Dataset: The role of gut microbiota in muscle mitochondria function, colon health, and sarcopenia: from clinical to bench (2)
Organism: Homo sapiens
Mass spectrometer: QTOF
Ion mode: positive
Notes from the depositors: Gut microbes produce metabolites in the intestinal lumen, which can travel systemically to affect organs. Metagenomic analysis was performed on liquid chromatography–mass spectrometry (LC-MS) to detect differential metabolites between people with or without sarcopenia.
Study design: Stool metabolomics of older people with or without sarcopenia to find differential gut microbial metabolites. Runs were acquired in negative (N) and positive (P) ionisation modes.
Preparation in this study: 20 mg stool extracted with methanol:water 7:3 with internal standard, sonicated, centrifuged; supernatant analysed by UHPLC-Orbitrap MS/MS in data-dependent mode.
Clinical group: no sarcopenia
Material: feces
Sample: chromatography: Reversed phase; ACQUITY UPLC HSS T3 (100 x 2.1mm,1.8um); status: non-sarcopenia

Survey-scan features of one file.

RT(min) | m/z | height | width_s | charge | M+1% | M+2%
4.07 | 562.3 | 4.3e2 | 3 | - | - | -
4.07 | 77.0 | 3.8e2 | 6 | - | - | -
4.07 | 285.1 | 3.5e2 | 2 | - | - | -
4.08 | 389.2 | 1.7e3 | 3 | 1 | 19 | -
4.08 | 331.2 | 8.3e2 | 3 | - | - | -
4.08 | 196.1 | 6.9e2 | 12 | - | - | -
4.08 | 241.1 | 5.5e2 | 7 | - | - | -
4.08 | 195.1 | 4.5e2 | 13 | - | - | -
4.08 | 381.2 | 3.9e2 | 10 | - | - | -
4.08 | 160.1 | 3.3e2 | 2 | - | - | -
4.08 | 304.1 | 3.3e2 | 7 | - | - | -
4.08 | 363.2 | 3.0e2 | 3 | - | - | -
4.09 | 387.2 | 6.0e2 | 5 | - | - | -
4.09 | 170.1 | 4.6e2 | 2 | - | - | -
4.09 | 198.0 | 2.5e2 | 3 | - | - | -
4.10 | 212.1 | 1.3e3 | 3 | - | - | -
4.10 | 233.0 | 6.4e2 | 3 | - | - | -
4.10 | 204.1 | 6.0e2 | 2 | - | - | -
4.10 | 293.1 | 5.1e2 | 43 | - | - | -
4.10 | 341.2 | 4.6e2 | 6 | - | - | -
4.10 | 258.1 | 2.9e2 | 7 | - | - | -
4.11 | 391.2 | 1.7e3 | 3 | - | - | -
4.11 | 253.1 | 7.1e2 | 8 | - | - | -
4.11 | 193.1 | 3.5e2 | 5 | - | - | -
4.11 | 319.2 | 3.3e2 | 11 | - | - | -
4.12 | 141.0 | 7.8e2 | 2 | - | - | -
4.12 | 109.1 | 7.5e2 | 3 | - | - | -
4.12 | 584.4 | 5.4e2 | 4 | - | - | -
4.12 | 586.8 | 4.0e2 | 2 | - | - | -
4.12 | 595.3 | 3.1e2 | 3 | - | - | -
4.12 | 130.2 | 2.9e2 | 9 | - | - | -
4.12 | 239.1 | 6.1e2 | 20 | - | - | -
4.12 | 309.1 | 6.1e2 | 15 | - | - | -
4.12 | 127.1 | 4.0e2 | 11 | - | - | -
4.13 | 375.1 | 8.9e2 | 5 | - | - | -
4.13 | 338.2 | 7.6e2 | 5 | - | - | -
4.13 | 167.1 | 7.4e2 | 15 | - | - | -
4.13 | 828.5 | 6.8e2 | 2 | - | - | -
4.13 | 305.1 | 4.3e2 | 4 | - | - | -
4.13 | 323.2 | 4.2e2 | 6 | - | - | -
4.13 | 93.1 | 3.0e2 | 3 | - | - | -
4.13 | 165.1 | 2.5e2 | 3 | - | - | -
4.14 | 253.1 | 6.4e2 | 5 | - | - | -
4.14 | 695.3 | 6.1e2 | 4 | - | - | -
4.14 | 81.1 | 4.8e2 | 5 | - | - | -
4.14 | 124.1 | 3.8e2 | 3 | - | - | -
4.15 | 719.4 | 1.8e3 | 2 | - | - | -
4.15 | 351.2 | 5.1e2 | 12 | - | - | -
4.15 | 255.2 | 4.4e2 | 13 | - | - | -
4.15 | 265.1 | 3.1e2 | 5 | - | - | -
4.16 | 353.2 | 1.4e3 | 1 | - | - | -
4.16 | 803.4 | 4.1e2 | 4 | - | - | -
4.16 | 757.4 | 3.3e2 | 2 | - | - | -
4.17 | 606.4 | 4.8e2 | 3 | - | - | -
4.17 | 511.3 | 3.9e2 | 2 | - | - | -
4.17 | 608.8 | 3.7e2 | 3 | - | - | -
4.17 | 609.3 | 1.2e3 | 5 | 1 | 42 | -
4.17 | 375.2 | 4.5e2 | 2 | - | - | -
4.17 | 170.1 | 3.8e2 | 2 | - | - | -
4.18 | 409.2 | 6.3e2 | 2 | - | - | -
4.18 | 141.1 | 3.9e2 | 3 | - | - | -
4.18 | 606.9 | 3.2e2 | 3 | - | - | -
4.19 | 392.2 | 1.6e3 | 5 | 1 | 23 | -
4.19 | 277.1 | 3.2e2 | 14 | - | - | -
4.19 | 263.1 | 3.0e2 | 3 | - | - | -
4.19 | 633.3 | 2.6e2 | 2 | - | - | -
4.20 | 386.2 | 5.0e2 | 3 | - | - | -
4.20 | 872.5 | 4.9e2 | 2 | - | - | -
4.20 | 269.1 | 4.7e2 | 9 | - | - | -
4.20 | 79.0 | 2.6e2 | 4 | - | - | -
4.21 | 421.2 | 1.2e3 | 6 | - | - | -
4.21 | 300.2 | 6.2e2 | 3 | - | - | -
4.21 | 371.2 | 5.8e2 | 3 | - | - | -
4.21 | 628.4 | 5.4e2 | 3 | - | - | -
4.21 | 630.9 | 4.6e2 | 3 | - | - | -
4.21 | 427.2 | 4.5e2 | 4 | - | - | -
4.21 | 445.3 | 4.2e2 | 2 | - | - | -
4.21 | 628.9 | 3.8e2 | 2 | - | - | -
4.21 | 224.1 | 3.7e2 | 2 | - | - | -
4.21 | 111.1 | 3.4e2 | 4 | - | - | -
4.21 | 93.1 | 3.0e2 | 2 | - | - | -
4.22 | 257.0 | 8.6e2 | 17 | - | - | -
4.22 | 211.1 | 5.3e2 | 19 | - | - | -
4.22 | 367.2 | 3.7e2 | 6 | - | - | -
4.22 | 195.1 | 3.6e2 | 5 | - | - | -
4.22 | 72.9 | 3.1e2 | 4 | - | - | -
4.22 | 309.2 | 1.4e3 | 6 | 1 | 30 | -
4.22 | 381.2 | 1.1e3 | 3 | - | - | -
4.22 | 331.2 | 8.9e2 | 5 | - | - | -
4.22 | 713.4 | 7.7e2 | 2 | - | - | -
4.22 | 407.2 | 5.4e2 | 4 | - | - | -
4.22 | 279.2 | 5.1e2 | 8 | - | - | -
4.23 | 239.2 | 4.6e2 | 12 | - | - | -
4.23 | 438.3 | 2.9e2 | 3 | - | - | -
4.23 | 309.2 | 2.7e2 | 2 | - | - | -
4.24 | 194.1 | 8.1e2 | 6 | - | - | -
4.25 | 162.1 | 7.8e2 | 5 | - | - | -
4.25 | 184.1 | 6.2e2 | 3 | - | - | -
4.25 | 237.1 | 5.7e2 | 22 | - | - | -
4.25 | 166.1 | 4.1e2 | 6 | - | - | -
